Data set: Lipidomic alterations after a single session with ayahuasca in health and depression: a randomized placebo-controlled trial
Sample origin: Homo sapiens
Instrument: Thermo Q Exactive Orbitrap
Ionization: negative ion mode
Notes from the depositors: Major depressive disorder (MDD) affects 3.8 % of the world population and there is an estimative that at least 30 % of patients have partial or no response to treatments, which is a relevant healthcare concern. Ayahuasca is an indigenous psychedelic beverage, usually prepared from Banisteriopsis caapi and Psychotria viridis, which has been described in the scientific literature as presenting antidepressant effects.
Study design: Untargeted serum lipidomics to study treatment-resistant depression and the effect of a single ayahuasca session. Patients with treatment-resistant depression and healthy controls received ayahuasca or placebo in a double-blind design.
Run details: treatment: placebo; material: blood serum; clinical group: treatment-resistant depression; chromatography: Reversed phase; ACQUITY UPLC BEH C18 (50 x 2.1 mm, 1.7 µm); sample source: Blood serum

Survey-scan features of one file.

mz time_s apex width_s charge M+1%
487.2546 748 2.5e5 9 - -
195.1027 748 2.4e5 25 - -
357.1559 748 2.2e5 20 - -
395.1839 748 2.2e5 7 - -
214.1087 748 2.2e5 38 - -
495.4421 748 1.9e5 5 - -
287.2229 748 1.8e5 9 - -
257.0520 748 1.8e5 6 - -
197.0820 749 2.1e5 12 - -
206.1551 749 1.9e5 8 - -
369.2646 749 1.9e5 12 - -
447.0349 749 1.8e5 9 - -
126.9051 749 1.8e5 8 - -
167.0714 749 1.7e5 9 - -
300.0805 749 1.6e5 9 - -
329.1970 750 2.0e5 19 - -
279.1638 750 2.0e5 13 - -
323.1266 751 2.3e5 53 - -
261.1707 751 1.6e5 8 - -
501.3069 751 1.5e5 4 - -
531.3167 751 2.1e5 22 - -
231.1238 751 2.0e5 28 - -
280.9788 751 1.7e5 6 - -
125.0431 752 2.4e5 31 - -
255.0877 752 2.4e5 14 - -
425.3639 752 2.1e5 6 - -
341.1605 754 2.2e5 11 - -
101.0609 754 1.9e5 9 - -
287.0449 754 1.8e5 9 - -
133.9918 754 2.9e5 95 - -
473.2805 755 3.9e5 46 - -
394.1735 755 3.5e5 118 - -
171.0663 755 3.1e5 122 - -
459.2238 755 2.1e5 7 - -
355.2126 755 2.1e5 15 - -
358.9618 755 1.9e5 6 - -
343.2488 755 1.8e5 9 - -
314.1685 755 1.8e5 14 - -
291.1452 755 1.7e5 9 - -
420.1876 755 1.7e5 5 - -
353.1999 755 1.5e5 4 - -
447.2237 756 2.3e5 13 - -
341.2228 756 2.0e5 10 - -
385.2233 756 2.0e5 11 - -
621.0006 756 1.7e5 8 - -
282.2522 756 1.7e5 11 - -
144.1110 756 1.6e5 10 - -
369.2647 756 1.6e5 8 - -
129.0306 756 1.6e5 19 - -
371.2802 756 1.6e5 10 - -
360.0168 757 2.4e5 44 - -
353.2158 757 2.1e5 22 - -
302.9989 757 1.9e5 7 - -
313.2023 757 1.8e5 4 - -
317.1244 757 1.8e5 7 - -
397.2240 757 1.7e5 6 - -
309.1534 757 1.6e5 7 - -
328.1683 757 1.4e5 6 - -
126.9051 757 2.5e5 31 - -
197.0820 757 2.3e5 13 - -
141.0227 757 2.3e5 24 - -
549.5248 757 2.1e5 4 - -
217.0138 758 3.1e5 27 - -
343.1400 758 2.5e5 14 - -
508.2394 758 2.1e5 9 - -
377.2182 758 2.0e5 14 - -
531.2817 758 1.8e5 7 - -
299.1134 758 1.8e5 4 - -
295.1317 758 1.7e5 4 - -
443.2284 758 1.7e5 11 - -
208.0155 759 2.5e5 38 - -
201.1499 759 1.9e5 4 - -
523.2561 759 1.8e5 3 - -
425.1950 759 1.6e5 7 - -
317.0369 759 1.5e5 7 - -
239.1290 759 3.9e5 109 - -
214.1531 759 2.5e5 20 - -
110.9758 759 2.4e5 71 - -
186.0311 759 1.7e5 7 - -
395.1661 759 1.7e5 7 - -
371.2438 759 1.7e5 5 - -
243.1966 760 2.5e5 14 - -
125.0608 760 2.1e5 10 - -
547.3116 760 2.1e5 6 - -
447.0351 760 1.7e5 4 - -
467.3117 761 2.5e5 10 - -
517.3010 761 2.5e5 9 - -
353.1736 761 2.4e5 35 - -
514.3047 761 2.3e5 21 - -
125.0972 761 2.0e5 27 - -
397.1998 761 1.9e5 15 - -
267.1238 761 1.9e5 12 - -
291.1451 761 1.8e5 9 - -
128.0354 761 1.8e5 4 - -
387.2393 761 1.7e5 6 - -
297.1350 762 2.3e5 11 - -
339.1580 762 2.3e5 49 - -
361.0121 762 1.6e5 4 - -
297.1705 762 2.6e5 26 - -
436.1825 762 2.1e5 8 - -
283.1186 762 2.0e5 25 - -
381.2050 762 1.9e5 8 - -
317.1242 762 1.6e5 4 - -
489.2707 763 2.3e5 11 - -
424.3880 763 2.0e5 17 - -
269.1028 763 2.0e5 9 - -
467.3743 763 2.0e5 4 - -
369.1920 763 1.9e5 7 - -
203.0926 764 2.7e5 60 - -
153.0227 764 2.1e5 19 - -
343.2125 764 1.9e5 39 - -
253.1076 764 1.9e5 15 - -
397.3323 764 1.9e5 30 - -
313.2751 764 1.7e5 7 - -
670.5740 764 2.6e5 27 - -
509.3540 764 2.1e5 20 - -
325.1059 764 2.0e5 27 - -
358.9620 764 2.0e5 6 - -
287.0449 764 2.0e5 7 - -
383.1437 765 3.4e5 98 - -
392.1565 765 2.4e5 32 - -
341.1603 765 2.0e5 8 - -
355.1529 765 1.9e5 32 - -
206.1551 765 1.9e5 13 - -
283.2283 765 1.7e5 7 - -
457.2453 766 2.3e5 25 - -
314.1685 766 1.8e5 6 - -
211.0977 767 2.3e5 20 - -
391.1978 767 2.1e5 20 - -
492.2449 767 1.9e5 16 - -
409.1996 767 1.7e5 14 - -
277.1292 767 1.4e5 6 - -
381.1686 767 2.8e5 79 - -
478.2295 767 2.5e5 37 - -
387.2391 767 1.7e5 7 - -
201.1498 767 1.5e5 4 - -
431.2656 767 1.4e5 6 - -
397.2450 768 1.6e5 6 - -
471.2595 768 1.6e5 8 - -
385.2232 768 1.6e5 7 - -
367.1528 769 3.5e5 33 - -
295.0954 769 2.8e5 55 - -
439.2105 769 2.5e5 25 - -
457.2806 769 1.8e5 12 - -
561.3261 769 1.7e5 4 - -
150.0019 769 1.4e5 6 - -
227.0538 770 1.7e5 4 - -
475.2911 770 1.4e5 8 - -
341.1371 770 3.3e5 79 - -
438.1982 770 2.3e5 38 - -
286.0031 770 2.2e5 23 - -
818.5910 770 2.0e5 7 - -
126.0924 770 1.6e5 14 - -
382.1301 770 1.3e5 4 - -
349.1422 771 3.1e5 73 - -
253.0849 771 2.2e5 30 - -
339.1216 771 1.7e5 14 - -
355.2125 771 1.6e5 4 - -
323.0903 771 1.5e5 11 - -
146.0540 771 1.3e5 4 - -
397.1620 772 3.2e5 68 - -
293.0800 772 2.7e5 44 - -
519.1491 772 2.6e5 48 - -
260.9464 772 2.6e5 18 - -
222.9520 772 4.0e5 29 - -
279.1005 772 2.8e5 36 - -
436.1824 772 2.5e5 12 - -
317.1243 772 2.3e5 26 - -
343.0369 772 2.1e5 34 - -
465.2266 772 1.8e5 7 - -
421.1635 772 1.8e5 6 - -
334.9706 773 1.8e5 17 - -
461.2756 773 1.6e5 6 - -
307.0955 774 4.5e5 86 - -
381.1324 774 2.4e5 29 - -
407.1479 774 2.2e5 14 - -
156.9908 774 1.6e5 9 - -
355.1117 774 1.6e5 5 - -
341.2065 774 1.5e5 7 - -
409.1636 775 3.9e5 72 - -
108.9965 775 3.0e5 108 - -
494.2244 775 2.4e5 43 - -
379.1978 775 2.2e5 6 - -
774.5436 775 2.1e5 27 - -
193.9620 775 2.0e5 11 - -
214.1088 775 1.5e5 9 - -
101.0608 775 2.1e5 27 - -
361.9893 775 1.9e5 7 - -
536.2714 775 1.7e5 6 - -
291.1007 775 1.5e5 6 - -
377.1374 775 1.5e5 8 - -
337.1424 776 2.6e5 63 - -
351.1581 776 2.6e5 27 - -
230.9148 776 2.1e5 11 - -
495.4420 776 1.9e5 10 - -
395.1477 776 1.9e5 25 - -
355.1759 776 1.7e5 11 - -
206.9746 777 3.2e5 17 - -
434.2034 777 2.4e5 9 - -
397.1998 777 2.2e5 21 - -
